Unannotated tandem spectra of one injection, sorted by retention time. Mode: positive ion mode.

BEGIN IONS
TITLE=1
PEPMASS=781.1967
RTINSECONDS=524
130.066 12
229.803 12
266.022 12
282.043 15
355.073 24
358.068 12
361.024 12
362.915 12
524.336 12
757.267 12
763.518 13
778.527 22
779.528 14
781.186 100
END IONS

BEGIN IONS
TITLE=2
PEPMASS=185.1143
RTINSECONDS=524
126.970 45
130.905 46
131.074 54
140.050 44
141.067 44
154.071 41
155.056 97
156.079 49
157.073 43
161.074 44
167.077 44
169.078 46
170.076 91
171.103 100
END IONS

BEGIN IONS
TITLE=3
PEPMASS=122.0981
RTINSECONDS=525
74.039 17
92.050 18
94.066 18
106.065 100
107.075 39
107.987 4
108.066 10
120.084 21
122.097 31
END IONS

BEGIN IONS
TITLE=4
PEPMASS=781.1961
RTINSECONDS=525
225.044 77
225.066 67
249.038 67
267.010 68
287.011 55
299.071 74
300.072 82
357.067 100
357.980 67
371.117 56
547.325 83
715.586 56
778.090 62
778.518 96
END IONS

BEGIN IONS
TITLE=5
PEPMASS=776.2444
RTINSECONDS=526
111.122 37
207.030 41
223.065 49
266.998 100
281.052 68
285.008 75
299.063 42
301.060 51
341.021 50
355.073 80
356.082 55
359.021 47
361.016 45
372.118 55
END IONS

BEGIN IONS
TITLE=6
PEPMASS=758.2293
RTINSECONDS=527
147.064 37
149.045 84
221.083 45
225.042 36
239.094 42
281.050 100
282.051 55
299.061 92
326.961 42
341.020 67
344.982 40
355.068 64
359.029 36
360.026 34
END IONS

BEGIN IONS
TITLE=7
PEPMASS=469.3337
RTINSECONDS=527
129.989 61
133.091 80
162.132 67
174.133 78
180.180 66
221.096 61
238.148 63
245.228 83
287.122 66
329.217 59
329.268 61
367.319 81
427.284 80
467.385 100
END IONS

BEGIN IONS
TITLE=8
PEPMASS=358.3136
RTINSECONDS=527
68.076 17
133.043 17
148.115 14
189.113 15
240.137 15
251.081 15
258.234 18
268.296 14
298.116 14
300.147 14
313.187 15
342.277 52
343.273 22
358.311 100
END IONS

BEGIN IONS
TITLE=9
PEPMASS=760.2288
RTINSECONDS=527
149.045 75
221.085 40
225.043 44
239.093 37
281.050 100
282.050 48
299.062 87
300.062 37
341.017 52
355.074 46
361.023 38
415.037 47
757.562 50
758.557 58
END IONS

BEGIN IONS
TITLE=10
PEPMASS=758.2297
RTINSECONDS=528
147.065 32
207.033 21
221.088 61
225.043 36
239.098 31
281.049 71
283.047 23
299.062 100
300.062 25
341.012 28
343.013 23
355.066 36
356.073 28
415.038 23
END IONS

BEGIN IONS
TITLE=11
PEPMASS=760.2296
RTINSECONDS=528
147.065 78
151.043 32
207.033 36
221.085 63
225.040 54
239.098 54
281.050 86
282.055 37
299.061 100
326.968 41
341.019 44
359.025 45
757.548 36
758.564 47
END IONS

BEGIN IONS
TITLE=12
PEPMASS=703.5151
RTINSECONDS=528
192.061 15
252.107 15
327.137 14
461.260 15
533.461 14
591.377 47
592.385 23
640.448 14
644.350 16
645.333 17
664.335 18
701.468 20
701.525 24
703.516 100
END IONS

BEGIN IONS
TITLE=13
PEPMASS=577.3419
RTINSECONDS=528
168.939 33
170.096 28
186.942 26
222.948 33
223.949 30
240.957 100
241.959 26
242.954 47
260.169 38
409.153 36
410.153 28
555.340 30
574.627 29
575.422 64
END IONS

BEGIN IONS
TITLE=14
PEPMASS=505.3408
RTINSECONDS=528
185.127 18
190.072 19
190.157 15
211.212 15
276.177 17
328.186 14
394.230 16
403.215 15
431.342 19
456.003 18
502.373 15
503.315 26
503.402 19
505.337 100
END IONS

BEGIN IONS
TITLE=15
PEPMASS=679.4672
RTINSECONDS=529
153.053 16
162.066 16
250.199 17
386.718 19
469.955 16
474.310 16
495.281 15
620.400 19
631.089 18
676.458 25
677.448 30
677.694 16
677.758 18
679.459 100
END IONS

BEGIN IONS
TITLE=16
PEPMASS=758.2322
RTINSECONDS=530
147.059 40
149.045 100
221.083 61
225.046 62
239.096 46
266.996 43
281.052 94
282.049 38
299.063 83
300.058 55
341.017 99
355.074 31
359.029 74
429.096 58
END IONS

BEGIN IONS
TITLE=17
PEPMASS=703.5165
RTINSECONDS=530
113.110 11
225.041 14
279.156 11
394.053 11
461.272 15
480.266 24
583.402 13
591.383 31
597.854 12
645.332 13
699.672 11
701.433 16
702.001 11
703.510 100
END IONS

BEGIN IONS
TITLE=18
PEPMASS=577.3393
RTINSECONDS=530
89.954 16
168.936 23
169.941 24
170.937 16
188.952 15
219.115 15
224.947 17
240.961 100
242.956 53
409.151 32
409.918 17
574.407 17
575.398 21
577.334 45
END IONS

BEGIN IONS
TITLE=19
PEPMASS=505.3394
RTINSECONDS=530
97.096 11
121.104 9
151.095 11
171.157 11
230.185 10
274.213 14
302.092 12
318.182 11
356.183 10
381.181 10
388.219 10
503.123 10
503.333 16
505.334 100
END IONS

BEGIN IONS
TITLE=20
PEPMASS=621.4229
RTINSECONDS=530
168.933 17
170.935 17
240.959 70
241.964 15
242.956 48
409.147 15
410.157 21
411.148 25
577.333 34
578.346 26
579.332 21
580.339 21
618.445 16
621.420 100
END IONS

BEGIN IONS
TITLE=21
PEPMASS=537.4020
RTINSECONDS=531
112.052 1
140.085 1
282.283 1
340.651 1
369.204 4
370.205 2
418.264 1
422.750 1
488.330 1
492.195 1
497.393 1
504.990 1
534.356 1
537.395 100
END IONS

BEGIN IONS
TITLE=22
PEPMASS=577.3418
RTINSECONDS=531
131.163 13
180.925 10
186.951 23
188.942 11
198.946 11
240.956 100
242.959 31
243.957 12
411.142 20
412.138 16
428.334 11
575.374 15
575.406 19
577.345 26
END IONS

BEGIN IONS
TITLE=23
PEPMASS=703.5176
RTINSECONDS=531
186.141 11
328.254 12
447.315 12
461.261 21
467.808 12
479.263 13
480.269 17
591.374 45
594.396 11
634.087 14
645.380 20
701.061 12
701.472 14
703.511 100
END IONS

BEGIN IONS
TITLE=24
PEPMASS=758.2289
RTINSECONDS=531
147.065 77
149.044 91
207.035 57
225.045 61
267.004 85
281.047 92
282.049 78
285.010 54
299.065 100
319.110 45
341.016 67
342.014 46
344.980 87
356.070 64
END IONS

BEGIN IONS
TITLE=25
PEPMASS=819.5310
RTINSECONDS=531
203.105 24
219.096 25
237.116 35
259.093 41
277.109 29
281.101 24
305.100 26
323.114 29
445.257 22
647.373 22
759.506 26
816.547 38
817.568 44
819.526 100
END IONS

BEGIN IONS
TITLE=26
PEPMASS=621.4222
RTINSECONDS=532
168.935 22
170.939 25
188.951 21
223.951 17
240.960 94
242.956 100
244.945 19
311.291 17
409.147 20
411.144 47
577.341 21
578.339 26
579.334 38
621.417 70
END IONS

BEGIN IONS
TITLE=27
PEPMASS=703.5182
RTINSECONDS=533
126.135 13
254.800 19
306.200 21
348.182 13
377.211 13
462.323 14
479.261 17
589.385 14
591.376 19
591.406 35
644.344 15
645.363 29
701.487 19
703.512 100
END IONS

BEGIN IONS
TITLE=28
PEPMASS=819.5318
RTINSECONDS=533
231.100 58
259.096 62
263.089 45
277.109 65
281.104 50
287.095 47
288.148 44
305.100 84
323.116 93
379.181 56
648.383 62
706.523 45
816.563 100
817.570 88
END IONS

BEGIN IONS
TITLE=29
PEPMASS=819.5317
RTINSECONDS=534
193.075 28
213.090 30
231.103 38
241.085 29
259.096 27
277.109 40
287.094 36
293.169 25
305.096 35
589.363 27
759.498 37
816.549 45
817.572 56
819.525 100
END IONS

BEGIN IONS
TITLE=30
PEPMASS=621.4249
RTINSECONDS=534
170.938 34
186.947 36
188.938 18
215.120 16
222.948 20
240.960 64
242.956 53
399.130 28
409.147 36
410.149 17
577.333 26
579.331 36
580.329 23
621.421 100
END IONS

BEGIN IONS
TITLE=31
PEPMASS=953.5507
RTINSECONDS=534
107.048 26
147.083 13
149.058 21
163.112 100
415.180 20
563.228 53
564.238 13
565.226 20
619.286 20
620.289 17
675.355 32
676.354 12
731.408 33
732.417 17
END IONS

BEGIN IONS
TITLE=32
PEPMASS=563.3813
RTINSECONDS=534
97.100 27
108.076 27
139.142 32
173.129 31
202.171 28
225.193 27
354.404 30
416.715 33
448.916 28
495.278 29
521.415 31
561.379 47
561.497 28
563.377 100
END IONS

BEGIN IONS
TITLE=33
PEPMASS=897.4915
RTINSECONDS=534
107.049 79
149.066 38
163.112 100
205.118 27
219.168 45
415.172 36
417.183 30
563.225 64
564.229 40
619.288 50
620.270 46
675.354 66
676.355 39
731.410 26
END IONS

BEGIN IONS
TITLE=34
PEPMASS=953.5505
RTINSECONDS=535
107.048 38
149.060 29
163.111 85
205.122 31
415.177 47
563.229 76
564.236 43
619.284 100
620.285 27
675.350 60
676.349 30
711.269 28
731.405 59
732.414 46
END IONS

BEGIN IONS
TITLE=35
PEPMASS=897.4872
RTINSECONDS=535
107.048 80
108.049 22
149.062 30
163.110 100
219.172 27
415.174 39
457.183 24
563.228 85
564.234 45
565.227 24
619.290 33
675.359 31
711.269 22
825.424 25
END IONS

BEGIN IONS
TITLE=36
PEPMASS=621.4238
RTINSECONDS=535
170.935 36
186.943 24
222.949 20
240.959 84
241.962 35
242.957 100
409.142 37
410.147 19
411.143 32
511.253 18
577.338 34
578.340 20
579.330 56
621.418 57
END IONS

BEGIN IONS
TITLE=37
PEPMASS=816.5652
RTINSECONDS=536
231.098 28
241.084 39
260.111 44
277.111 40
287.089 40
315.164 25
323.108 61
644.423 33
756.542 42
757.543 46
759.499 26
814.547 34
815.065 56
816.561 100
END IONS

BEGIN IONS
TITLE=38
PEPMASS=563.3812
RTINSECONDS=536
109.103 38
113.135 41
141.093 39
273.166 57
277.071 47
310.317 42
395.329 56
473.274 44
488.410 39
519.363 41
525.436 40
559.499 44
560.389 69
561.403 100
END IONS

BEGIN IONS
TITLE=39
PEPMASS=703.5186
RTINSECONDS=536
280.167 46
306.134 100
408.826 60
439.240 49
459.321 62
591.387 76
592.406 63
617.428 50
632.920 46
645.364 67
646.360 77
646.393 51
647.397 50
701.503 81
END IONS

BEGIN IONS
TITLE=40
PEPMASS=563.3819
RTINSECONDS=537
122.096 18
146.101 14
161.044 18
197.098 14
337.192 15
353.952 13
370.956 15
517.333 13
537.084 14
555.706 18
560.804 16
561.323 30
561.391 56
563.380 100
END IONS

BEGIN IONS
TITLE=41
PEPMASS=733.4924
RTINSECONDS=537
107.013 13
153.097 14
163.108 19
235.087 15
449.216 22
510.345 14
511.325 17
621.347 25
622.372 21
677.274 14
731.410 17
731.482 16
731.529 37
733.486 100
END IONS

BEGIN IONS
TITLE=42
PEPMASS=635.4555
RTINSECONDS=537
61.996 40
122.098 43
124.088 71
202.972 37
207.110 36
291.123 40
311.304 40
409.170 39
521.308 67
522.293 45
523.335 87
586.309 38
632.443 60
633.432 100
END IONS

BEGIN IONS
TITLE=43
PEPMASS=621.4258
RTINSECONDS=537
109.074 17
222.950 20
240.959 99
241.962 20
242.956 100
244.954 20
409.149 26
411.143 26
454.202 16
566.335 15
577.336 31
578.334 21
579.330 37
621.419 71
END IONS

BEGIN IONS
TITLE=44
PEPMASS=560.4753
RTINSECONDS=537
97.107 100
105.004 76
119.101 71
169.101 82
177.018 85
178.230 63
195.144 61
199.148 58
239.142 63
296.243 82
403.272 69
459.350 68
537.425 64
552.109 71
END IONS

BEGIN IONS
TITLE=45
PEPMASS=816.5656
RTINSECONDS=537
213.096 24
259.096 31
289.163 26
290.170 33
305.104 27
323.113 50
324.117 23
379.176 37
537.394 30
644.419 41
699.446 22
756.514 23
759.507 31
816.554 100
END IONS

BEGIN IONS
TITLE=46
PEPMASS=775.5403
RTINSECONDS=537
157.100 23
163.155 21
193.083 20
219.194 25
234.971 19
267.082 20
551.288 20
589.322 21
590.346 23
663.404 44
664.397 31
772.584 27
773.584 20
775.531 100
END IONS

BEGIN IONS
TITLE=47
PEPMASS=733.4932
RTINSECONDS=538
207.101 16
233.083 17
235.096 24
251.094 12
279.085 32
353.167 15
505.275 12
509.235 14
547.282 12
561.341 15
621.355 22
673.472 19
730.520 17
733.487 100
END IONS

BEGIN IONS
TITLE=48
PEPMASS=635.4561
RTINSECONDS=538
62.919 14
122.098 23
225.065 12
389.192 12
391.189 12
409.189 16
428.317 12
521.300 35
522.296 18
523.320 53
524.314 19
586.269 13
633.431 50
635.448 100
END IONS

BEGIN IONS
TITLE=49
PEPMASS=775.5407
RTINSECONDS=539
144.013 12
267.087 15
273.110 13
279.124 13
404.115 12
438.152 15
487.337 14
554.313 15
663.424 18
664.415 18
664.437 14
754.751 16
773.542 19
775.540 100
END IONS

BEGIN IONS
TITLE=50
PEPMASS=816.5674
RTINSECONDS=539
237.119 31
261.103 25
272.170 32
287.111 25
305.103 27
316.153 41
323.125 30
644.428 56
704.450 24
756.543 46
759.488 28
794.128 25
814.547 28
816.558 100
END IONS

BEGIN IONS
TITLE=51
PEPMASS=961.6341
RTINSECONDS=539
257.117 32
296.162 33
301.151 32
303.122 42
349.129 43
351.152 32
357.171 31
361.186 30
703.423 32
735.425 36
901.601 31
958.662 75
959.670 88
961.627 100
END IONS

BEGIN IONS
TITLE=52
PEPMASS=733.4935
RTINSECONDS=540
207.103 13
233.081 14
251.090 11
261.072 9
279.085 15
297.098 10
449.221 11
561.335 19
621.362 10
622.357 10
673.448 12
674.468 9
731.505 10
733.484 100
END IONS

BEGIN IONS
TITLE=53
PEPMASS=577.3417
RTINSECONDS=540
112.839 14
168.936 27
186.953 33
222.950 24
240.959 100
241.969 22
242.957 50
364.258 14
390.936 15
409.141 33
429.322 15
551.093 14
575.421 16
577.339 16
END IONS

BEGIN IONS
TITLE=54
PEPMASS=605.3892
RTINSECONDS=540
144.893 17
172.108 17
197.972 16
260.143 16
370.216 18
384.954 17
537.397 100
538.391 75
539.396 20
559.337 36
577.793 17
603.046 17
603.420 31
603.521 18
END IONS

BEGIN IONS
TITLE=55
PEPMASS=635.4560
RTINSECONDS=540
122.099 26
153.161 19
226.951 19
263.764 18
331.202 23
409.184 32
418.341 22
473.299 19
521.298 26
523.329 26
524.317 25
633.434 80
633.775 20
635.448 100
END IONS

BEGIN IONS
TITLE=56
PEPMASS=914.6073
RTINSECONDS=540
314.165 56
326.173 64
332.217 59
336.169 74
355.168 54
378.181 84
390.181 70
399.213 63
426.263 54
473.319 56
794.534 62
854.571 55
855.565 100
856.615 62
END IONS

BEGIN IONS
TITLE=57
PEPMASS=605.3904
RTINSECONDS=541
139.845 14
158.962 19
175.106 16
204.167 17
283.257 19
409.281 18
414.289 15
497.255 16
537.394 100
538.400 41
539.403 21
589.338 15
603.411 32
605.386 26
END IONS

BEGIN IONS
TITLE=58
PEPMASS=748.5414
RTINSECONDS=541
200.091 28
228.081 27
313.227 19
358.225 19
506.346 19
576.372 19
666.532 21
688.519 32
709.367 100
709.386 43
710.391 43
711.386 18
712.387 25
748.535 38
END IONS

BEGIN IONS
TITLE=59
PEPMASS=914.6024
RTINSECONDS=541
104.008 25
208.088 23
280.170 32
308.156 32
321.135 29
326.169 33
336.151 25
345.159 27
364.137 28
378.188 24
400.173 29
854.576 25
912.635 35
914.593 100
END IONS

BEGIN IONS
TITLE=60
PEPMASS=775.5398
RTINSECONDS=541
109.094 60
133.084 71
175.080 59
195.152 62
251.188 60
277.180 64
306.681 59
503.658 67
537.377 60
663.405 66
664.397 100
665.411 69
772.517 67
772.985 59
END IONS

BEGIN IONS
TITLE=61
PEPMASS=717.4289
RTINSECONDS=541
108.087 23
129.987 19
175.140 20
242.121 20
404.254 19
411.325 19
441.219 22
496.274 28
497.275 100
498.284 54
669.382 20
670.969 19
714.503 19
715.499 32
END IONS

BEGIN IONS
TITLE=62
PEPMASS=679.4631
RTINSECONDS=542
383.136 26
439.215 42
492.447 21
495.264 47
496.273 21
537.398 26
551.324 21
551.355 39
552.329 23
607.403 24
651.450 21
663.462 21
670.541 21
679.461 100
END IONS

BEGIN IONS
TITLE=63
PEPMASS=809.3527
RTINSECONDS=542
96.988 42
148.112 31
158.964 59
165.097 32
197.981 31
226.951 100
265.962 47
270.976 36
403.339 39
460.309 36
537.399 71
538.408 63
744.478 32
807.494 35
END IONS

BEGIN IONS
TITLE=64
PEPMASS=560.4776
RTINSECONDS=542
115.074 68
165.087 56
178.164 60
184.883 53
216.169 51
248.132 48
333.205 64
426.654 49
491.365 56
514.390 75
519.349 100
542.377 51
546.496 55
558.471 73
END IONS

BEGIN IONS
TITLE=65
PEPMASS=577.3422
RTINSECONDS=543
148.085 18
165.817 16
170.938 19
207.070 20
208.134 16
222.962 17
240.963 100
241.963 19
242.958 22
409.145 58
411.137 26
412.147 24
574.419 16
577.349 24
END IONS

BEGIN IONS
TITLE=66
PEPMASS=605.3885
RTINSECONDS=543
117.094 18
192.125 14
242.957 40
266.997 16
305.223 18
402.217 16
477.314 16
489.351 16
524.665 16
537.386 100
539.341 16
603.379 21
603.393 19
603.460 15
END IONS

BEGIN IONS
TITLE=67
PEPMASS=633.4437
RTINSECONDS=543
93.071 56
158.964 100
165.103 54
175.132 54
226.949 96
241.004 54
331.175 61
357.397 54
422.353 52
521.314 98
522.329 56
609.408 62
622.999 57
631.434 82
END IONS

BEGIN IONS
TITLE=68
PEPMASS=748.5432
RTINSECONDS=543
193.053 16
246.126 17
312.214 27
352.145 23
446.328 21
666.508 26
685.438 18
688.500 21
693.365 23
694.372 26
709.380 100
710.383 38
711.386 28
712.393 29
END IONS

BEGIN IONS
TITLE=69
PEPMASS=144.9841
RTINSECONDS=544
103.955 100
105.898 22
105.951 16
121.965 38
123.968 22
131.958 60
132.069 23
133.958 20
END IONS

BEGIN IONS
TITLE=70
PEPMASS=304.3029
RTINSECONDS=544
91.051 49
113.061 26
118.060 24
163.207 26
186.127 25
212.129 22
212.235 100
213.241 47
213.822 25
235.119 24
274.139 35
277.176 22
286.158 23
287.148 26
END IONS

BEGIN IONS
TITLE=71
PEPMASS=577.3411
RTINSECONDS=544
108.084 16
108.915 17
122.100 17
150.922 15
158.963 17
168.934 15
185.831 16
186.952 20
240.957 100
242.955 59
318.251 16
409.153 54
535.373 28
537.411 16
END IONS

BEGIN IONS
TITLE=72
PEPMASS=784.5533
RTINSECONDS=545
107.072 12
120.078 6
122.097 100
123.099 28
158.960 6
165.069 6
223.163 6
226.946 20
240.855 6
400.835 5
495.257 8
516.783 5
519.333 5
739.769 7
END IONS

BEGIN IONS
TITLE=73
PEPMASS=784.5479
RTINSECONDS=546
82.915 6
106.065 6
106.910 6
107.074 15
122.097 100
123.095 18
123.118 7
135.013 7
219.188 7
226.952 7
495.266 7
571.405 6
600.712 7
607.385 9
END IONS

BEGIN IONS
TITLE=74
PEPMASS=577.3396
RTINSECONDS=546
119.086 26
128.956 19
137.912 23
142.073 19
168.934 21
236.991 20
238.907 23
240.959 100
242.955 40
345.200 19
397.230 19
409.148 38
453.036 19
575.380 23
END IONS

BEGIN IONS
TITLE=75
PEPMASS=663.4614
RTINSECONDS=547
136.114 11
307.109 20
327.076 25
383.138 64
384.143 18
439.203 86
440.205 12
495.266 100
496.266 46
497.276 21
551.327 38
552.333 20
607.403 21
661.428 11
END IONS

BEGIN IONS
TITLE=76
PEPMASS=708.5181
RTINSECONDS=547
251.045 23
383.142 19
384.148 26
439.200 79
440.206 30
495.266 100
496.273 34
551.333 91
552.328 38
607.384 69
608.397 70
663.452 36
664.420 13
664.469 16
END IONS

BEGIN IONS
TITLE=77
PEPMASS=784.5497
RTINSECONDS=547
62.084 6
106.074 7
107.072 11
122.097 100
123.096 28
124.088 16
226.948 16
430.689 7
439.197 7
495.270 10
551.338 12
553.362 9
607.391 7
781.525 7
END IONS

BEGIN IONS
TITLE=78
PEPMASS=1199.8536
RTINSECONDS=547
154.185 3
510.596 3
534.301 3
537.395 100
537.591 4
538.398 34
539.388 15
540.405 6
541.423 3
553.407 4
645.672 3
682.754 3
685.433 30
686.435 15
END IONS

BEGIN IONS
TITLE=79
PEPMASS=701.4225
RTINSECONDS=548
188.145 21
206.944 25
226.954 51
306.891 21
311.275 27
355.072 23
363.947 22
439.211 21
582.310 26
670.350 21
685.440 20
686.441 21
699.475 21
701.415 100
END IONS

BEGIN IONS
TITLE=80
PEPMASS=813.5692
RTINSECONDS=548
116.883 20
133.011 21
133.082 20
147.098 18
150.128 100
153.112 21
154.123 22
221.078 20
285.198 19
342.214 23
677.460 18
811.030 20
811.536 20
811.584 20
END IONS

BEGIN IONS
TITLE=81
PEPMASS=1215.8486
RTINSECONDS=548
226.948 3
263.197 4
264.200 3
313.181 71
314.185 13
315.175 3
553.389 100
554.392 41
555.393 16
556.381 3
556.408 3
685.428 7
686.458 8
701.407 2
END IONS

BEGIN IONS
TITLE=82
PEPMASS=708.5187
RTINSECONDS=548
251.043 14
327.075 21
383.139 31
439.202 68
440.212 26
495.264 100
496.267 52
551.323 62
552.346 14
607.389 50
608.394 38
609.400 14
663.450 17
664.456 25
END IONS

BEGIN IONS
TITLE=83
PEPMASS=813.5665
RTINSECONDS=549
102.115 24
122.087 22
148.110 32
150.086 24
150.129 75
151.117 50
226.952 24
277.114 26
462.075 25
537.393 30
555.846 30
726.955 24
749.069 31
813.558 100
END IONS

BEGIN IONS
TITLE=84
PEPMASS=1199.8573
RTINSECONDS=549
158.964 3
226.952 4
395.206 3
485.182 3
533.411 3
535.396 4
537.148 3
537.396 100
538.399 33
539.398 12
540.384 4
685.434 29
686.438 23
687.438 8
END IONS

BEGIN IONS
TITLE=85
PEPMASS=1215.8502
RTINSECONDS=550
263.197 6
264.198 3
265.954 2
313.181 91
314.185 14
315.181 6
553.388 100
554.394 30
555.387 8
556.390 4
685.432 13
686.438 7
END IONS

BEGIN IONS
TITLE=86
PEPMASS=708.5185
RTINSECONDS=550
307.098 17
341.114 11
383.141 18
439.205 81
440.205 35
495.264 100
496.268 41
551.331 81
552.328 14
607.389 59
608.391 25
609.393 13
663.459 30
664.452 21
END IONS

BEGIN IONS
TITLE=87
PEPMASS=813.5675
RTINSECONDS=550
132.071 23
140.911 27
150.129 35
151.126 20
154.099 63
155.061 20
201.175 22
202.122 19
337.839 20
424.815 22
550.333 22
669.346 24
811.554 23
813.565 100
END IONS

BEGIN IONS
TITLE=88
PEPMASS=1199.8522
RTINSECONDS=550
147.060 3
475.129 3
495.287 3
537.395 100
538.400 29
539.399 10
540.410 5
607.383 3
664.455 3
665.444 3
685.436 35
686.445 19
687.438 7
707.469 3
END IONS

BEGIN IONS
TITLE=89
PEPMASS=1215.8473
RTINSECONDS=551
194.077 2
219.088 2
263.199 11
313.181 66
314.187 17
315.182 9
553.390 100
554.306 2
554.392 24
555.387 9
556.384 2
685.435 9
686.449 3
701.402 3
END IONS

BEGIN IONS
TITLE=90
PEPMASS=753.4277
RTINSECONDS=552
72.081 20
94.065 52
575.839 20
607.381 26
685.434 100
686.435 61
687.422 22
694.347 20
695.341 28
709.378 61
710.395 33
711.388 55
712.384 24
751.471 22
END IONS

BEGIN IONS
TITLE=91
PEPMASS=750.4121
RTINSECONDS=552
115.078 27
352.806 24
420.184 28
423.262 24
496.257 32
685.440 100
686.428 35
693.059 25
693.359 46
694.351 37
709.372 82
710.395 26
711.379 31
712.378 45
END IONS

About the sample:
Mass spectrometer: maXis
Run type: standard
Dose: 10 µM
Extract: methanol
Title: NIH Pharmacologically Active Library
Accession: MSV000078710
